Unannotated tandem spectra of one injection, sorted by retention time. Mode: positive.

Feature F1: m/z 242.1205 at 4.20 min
strong (>30%): 182.111 224.141 225.082
medium (5-30%): 154.118 163.963 168.189 182.983 196.221 201.149 214.963

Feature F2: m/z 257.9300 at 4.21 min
strong (>30%): 240.228 241.055
medium (5-30%): 84.119 109.075 167.209 173.064 186.177 215.165 228.836 239.225

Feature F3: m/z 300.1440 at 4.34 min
strong (>30%): 243.021 282.139 283.161
medium (5-30%): 168.021 187.988 215.236 241.117 264.314 265.244 284.088

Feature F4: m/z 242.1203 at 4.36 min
strong (>30%): 182.099 224.048 225.147
medium (5-30%): 100.007 183.198 189.128 197.126 199.238 200.833 206.252

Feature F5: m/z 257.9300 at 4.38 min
strong (>30%): 198.997 239.217 240.084 241.110
medium (5-30%): 186.101 212.192 214.120 215.190 216.877 223.115

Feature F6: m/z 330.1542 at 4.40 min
strong (>30%): 207.089
medium (5-30%): 186.013 255.211 269.300 272.322 295.134 313.351
weak (<5%): 145.155 267.077

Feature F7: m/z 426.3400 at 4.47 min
strong (>30%): 117.091 175.133 328.834
medium (5-30%): 101.096 159.138 233.174 306.851 409.314
weak (<5%): 115.075

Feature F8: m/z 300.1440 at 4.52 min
strong (>30%): 282.255 283.145 300.140
medium (5-30%): 202.018 241.225
weak (<5%): 114.114 167.967 214.274 237.248 244.819

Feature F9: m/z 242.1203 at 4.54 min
strong (>30%): 224.078 225.142
medium (5-30%): 121.031 129.829 140.089 145.013 183.175 184.189 201.149 210.096

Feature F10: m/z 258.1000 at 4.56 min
strong (>30%): 216.807 241.193
medium (5-30%): 98.958 158.129 164.175 212.889 214.214 217.872 241.966 243.192

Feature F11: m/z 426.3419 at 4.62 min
strong (>30%): 328.834
medium (5-30%): 117.091 159.138 175.133 226.886 306.851
weak (<5%): 101.096 145.122

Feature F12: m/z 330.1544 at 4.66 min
strong (>30%): 207.109 268.207
medium (5-30%): 186.112 253.045 254.111 258.123 269.216 269.969 312.190 313.047

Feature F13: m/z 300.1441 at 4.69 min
strong (>30%): 282.214 283.148 284.021
medium (5-30%): 159.090 164.872 205.950 238.078 247.008 254.190 297.933

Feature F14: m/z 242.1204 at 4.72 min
strong (>30%): 181.903 224.126
medium (5-30%): 153.081 198.041 200.108 201.042 207.179 210.200 214.169 225.214

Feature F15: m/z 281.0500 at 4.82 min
strong (>30%): 207.029 263.050
medium (5-30%): 151.011 183.070 205.025 206.085 221.140 235.189 239.019 245.190

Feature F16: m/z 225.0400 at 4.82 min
strong (>30%): 209.029
medium (5-30%): 164.930 165.055 166.957 211.008
weak (<5%): 105.033

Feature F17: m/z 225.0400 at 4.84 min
strong (>30%): 209.000
medium (5-30%): 165.108 179.103 207.099 207.911 210.971
weak (<5%): 183.116

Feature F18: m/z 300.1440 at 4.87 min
strong (>30%): 282.092 283.097 284.130
medium (5-30%): 138.014 168.094 197.187 225.984 256.113 265.303 272.189

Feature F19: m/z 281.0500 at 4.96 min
strong (>30%): 207.136 263.033
medium (5-30%): 149.952 192.937 196.203 204.802 221.138 235.180 245.176 263.916

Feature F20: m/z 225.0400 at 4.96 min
strong (>30%): 209.029
medium (5-30%): 166.956 211.008

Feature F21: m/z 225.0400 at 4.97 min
strong (>30%): 208.941
medium (5-30%): 207.146 211.007

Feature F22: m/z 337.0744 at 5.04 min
strong (>30%): 301.097 319.240
medium (5-30%): 125.032 195.087 263.330 277.290 279.248 281.244 291.316 295.279

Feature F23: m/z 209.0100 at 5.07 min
strong (>30%): 153.030 191.069
medium (5-30%): 95.093 125.094 135.007 149.082 151.061 167.119 192.999 194.022

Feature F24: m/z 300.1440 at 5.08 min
strong (>30%): 240.185
medium (5-30%): 283.098 285.008

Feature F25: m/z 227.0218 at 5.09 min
strong (>30%): 169.033 209.090 211.042
medium (5-30%): 123.010 167.108 170.143 191.138 199.161 208.100 213.048

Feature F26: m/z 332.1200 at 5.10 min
strong (>30%): 145.104 147.101 186.058 187.061
medium (5-30%): 146.109 172.916 179.046 188.053 234.909 277.713

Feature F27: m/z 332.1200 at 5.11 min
strong (>30%): 315.125
medium (5-30%): 99.051 121.028 144.900 191.178 208.117 234.904 247.308 274.064 314.286

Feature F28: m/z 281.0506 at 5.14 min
strong (>30%): 205.857 263.169
medium (5-30%): 157.013 178.953 207.204 218.137 223.100 235.149 245.272 267.099

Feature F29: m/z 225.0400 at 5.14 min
strong (>30%): 209.029
medium (5-30%): 211.008

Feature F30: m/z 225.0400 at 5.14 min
strong (>30%): 208.996
medium (5-30%): 207.196 210.997

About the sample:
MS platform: LTQ Velos ETD
Run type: blank
Method: LC-MS/MS lipidomics, positive mode
Study: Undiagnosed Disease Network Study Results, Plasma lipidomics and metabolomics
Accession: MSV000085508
